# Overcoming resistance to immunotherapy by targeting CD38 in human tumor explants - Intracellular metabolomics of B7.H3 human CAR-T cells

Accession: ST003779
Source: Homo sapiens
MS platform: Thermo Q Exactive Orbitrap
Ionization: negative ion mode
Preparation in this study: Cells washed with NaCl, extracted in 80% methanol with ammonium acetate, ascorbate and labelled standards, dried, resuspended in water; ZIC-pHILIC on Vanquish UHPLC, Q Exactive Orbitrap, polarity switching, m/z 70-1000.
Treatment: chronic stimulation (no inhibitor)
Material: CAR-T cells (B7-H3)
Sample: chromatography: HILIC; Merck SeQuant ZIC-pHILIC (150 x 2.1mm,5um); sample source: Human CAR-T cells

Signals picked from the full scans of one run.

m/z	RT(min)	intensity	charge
212.093	2.63	1.9e5	-
226.072	2.63	1.6e5	-
239.019	2.65	5.7e5	1
192.041	2.65	1.5e5	-
122.036	2.69	1.2e6	-
136.051	2.69	1.1e6	-
134.036	2.69	1.1e6	-
133.052	2.69	7.5e5	-
157.052	2.69	6.8e5	-
120.056	2.69	6.5e5	-
118.041	2.69	6.2e5	-
370.868	2.69	6.2e5	-
150.067	2.69	5.8e5	-
130.041	2.69	5.8e5	-
147.067	2.69	5.6e5	-
161.047	2.69	5.4e5	-
124.051	2.69	5.2e5	-
189.078	2.69	5.2e5	-
292.891	2.69	5.1e5	-
119.025	2.69	4.9e5	-
108.020	2.69	4.9e5	-
149.046	2.69	4.8e5	-
111.020	2.69	4.7e5	-
187.062	2.69	4.4e5	-
164.046	2.69	4.1e5	-
160.051	2.69	4.1e5	-
310.901	2.69	4.0e5	-
198.078	2.69	3.7e5	-
150.030	2.69	3.6e5	-
166.062	2.69	3.5e5	-
135.067	2.69	3.5e5	-
178.062	2.69	3.5e5	-
214.073	2.69	3.4e5	-
201.078	2.69	3.3e5	-
146.036	2.69	3.2e5	-
194.939	2.69	3.1e5	-
113.035	2.69	2.9e5	-
138.067	2.69	2.9e5	-
138.031	2.69	2.9e5	-
144.056	2.69	2.7e5	-
146.072	2.69	2.6e5	-
135.020	2.69	2.5e5	-
197.009	2.69	2.5e5	-
153.030	2.69	2.5e5	-
200.094	2.69	2.4e5	-
210.078	2.69	2.3e5	-
228.088	2.69	2.3e5	-
174.954	2.69	2.2e5	-
190.062	2.69	2.1e5	-
116.025	2.69	2.1e5	-
112.004	2.69	1.9e5	-
200.057	2.69	1.9e5	-
192.077	2.69	1.8e5	-
241.084	2.69	1.8e5	-
135.031	2.69	1.8e5	-
139.014	2.69	1.5e5	-
179.046	2.71	1.3e6	1
83.014	2.71	4.8e5	-
169.061	2.71	1.6e5	-
204.051	2.73	8.4e5	1
194.905	2.73	5.6e5	-
371.059	2.73	3.4e5	1
301.056	2.73	2.1e5	-
154.998	2.75	8.5e5	1
192.066	2.75	3.3e5	-
194.065	2.79	1.8e5	-
269.077	2.79	1.7e5	-
338.099	2.79	1.6e5	-
181.061	2.81	1.3e6	1
295.093	2.81	1.7e5	-
323.088	2.83	2.6e5	1
84.009	2.85	1.1e6	-
132.056	2.85	8.5e5	-
217.035	2.85	5.4e5	1
121.052	2.85	4.6e5	-
171.067	2.85	4.4e5	-
259.072	2.85	4.3e5	-
157.052	2.85	3.8e5	-
130.041	2.85	3.7e5	-
233.056	2.85	2.0e5	-
105.019	2.87	6.4e5	-
101.061	2.91	1.3e6	-
128.035	2.91	9.4e5	1
179.057	2.91	1.5e5	-
98.024	2.94	4.5e5	-
223.036	2.94	3.0e5	-
229.035	2.94	1.6e5	-
116.035	2.96	1.1e6	-
87.009	2.96	7.1e5	-
238.035	2.96	4.8e5	1
194.045	2.96	2.8e5	-
247.045	2.96	2.6e5	-
155.046	2.96	2.1e5	-
241.035	2.96	1.7e5	-
72.009	2.96	1.5e5	-
227.067	2.96	1.5e5	-
153.067	2.98	8.5e5	1
191.046	2.98	4.6e5	1
136.040	2.98	2.9e5	-
297.025	2.98	2.2e5	-
209.009	2.98	1.8e5	-
223.072	3.00	3.0e5	-
172.025	3.04	3.2e5	-
364.078	3.04	2.9e5	1
211.024	3.04	1.9e5	-
178.051	3.06	4.2e5	-
293.077	3.06	2.1e5	-
186.040	3.08	2.6e5	-
236.067	3.08	2.4e5	-
142.051	3.08	1.9e5	-
232.924	3.10	8.5e5	-
132.056	3.10	6.8e5	-
205.035	3.12	5.2e5	-
279.062	3.12	2.5e5	-
161.045	3.16	5.2e5	-
139.051	3.18	7.0e5	-
181.025	3.18	2.7e5	-
110.024	3.18	2.5e5	-
198.040	3.20	1.4e6	1
253.046	3.24	1.1e6	1
214.035	3.24	6.3e5	-
176.056	3.24	2.4e5	-
165.030	3.25	5.3e5	-
307.057	3.25	1.7e5	-
251.067	3.25	1.6e5	-
199.024	3.27	5.7e5	1
256.046	3.27	2.9e5	-
197.056	3.27	2.3e5	-
285.025	3.27	2.3e5	-
186.113	3.27	1.5e5	-
212.056	3.31	1.1e6	1
226.035	3.31	5.0e5	1
132.056	3.33	8.8e5	-
145.052	3.33	7.6e5	-
223.024	3.33	7.5e5	1
182.045	3.33	7.0e5	-
168.066	3.33	6.4e5	1
121.052	3.33	4.6e5	-
171.067	3.33	3.9e5	-
185.056	3.33	3.3e5	-
163.062	3.33	3.2e5	-
159.067	3.33	2.7e5	-
154.051	3.33	2.7e5	-
175.062	3.33	2.3e5	-
170.045	3.33	2.3e5	-
217.028	3.33	1.5e5	-
403.051	3.33	1.5e5	-
138.056	3.33	1.5e5	-
180.030	3.37	2.0e5	-
257.030	3.39	8.3e5	-
166.998	3.41	1.1e6	1
217.035	3.41	5.4e5	1
207.041	3.41	2.9e5	-
260.041	3.41	2.1e5	-
170.009	3.41	1.9e5	-
132.056	3.43	5.9e5	-
71.014	3.43	4.0e5	-
161.009	3.43	3.7e5	-
135.030	3.45	7.5e5	-
117.019	3.45	6.1e5	-
89.024	3.45	5.5e5	-
119.035	3.45	3.0e5	-
124.991	3.47	6.9e5	-
168.999	3.47	2.7e5	-
131.036	3.51	1.0e6	-
175.062	3.51	1.0e6	-
125.035	3.51	8.9e5	-
133.052	3.51	8.4e5	-
83.025	3.51	8.0e5	-
107.025	3.51	7.8e5	-
171.067	3.51	7.8e5	-
150.067	3.51	7.7e5	-
157.052	3.51	7.6e5	-
124.051	3.51	7.3e5	-
120.056	3.51	7.0e5	-
95.025	3.51	6.7e5	-
111.020	3.51	6.7e5	-
159.067	3.51	6.6e5	-
189.078	3.51	6.5e5	-
118.041	3.51	6.5e5	-
108.020	3.51	6.5e5	-
162.067	3.51	6.3e5	-
164.046	3.51	6.3e5	-
91.030	3.51	6.1e5	-
119.025	3.51	6.1e5	-
147.067	3.51	6.0e5	-
161.046	3.51	5.7e5	-
177.078	3.51	5.6e5	-
166.062	3.51	5.6e5	-
82.041	3.51	5.6e5	-
149.046	3.51	5.5e5	-
130.041	3.51	5.5e5	-
123.020	3.51	5.3e5	-
110.036	3.51	5.2e5	-
202.073	3.51	5.2e5	-
160.051	3.51	5.1e5	-
150.030	3.51	4.9e5	-
113.035	3.51	4.7e5	-
187.062	3.51	4.7e5	-
97.040	3.51	4.5e5	-
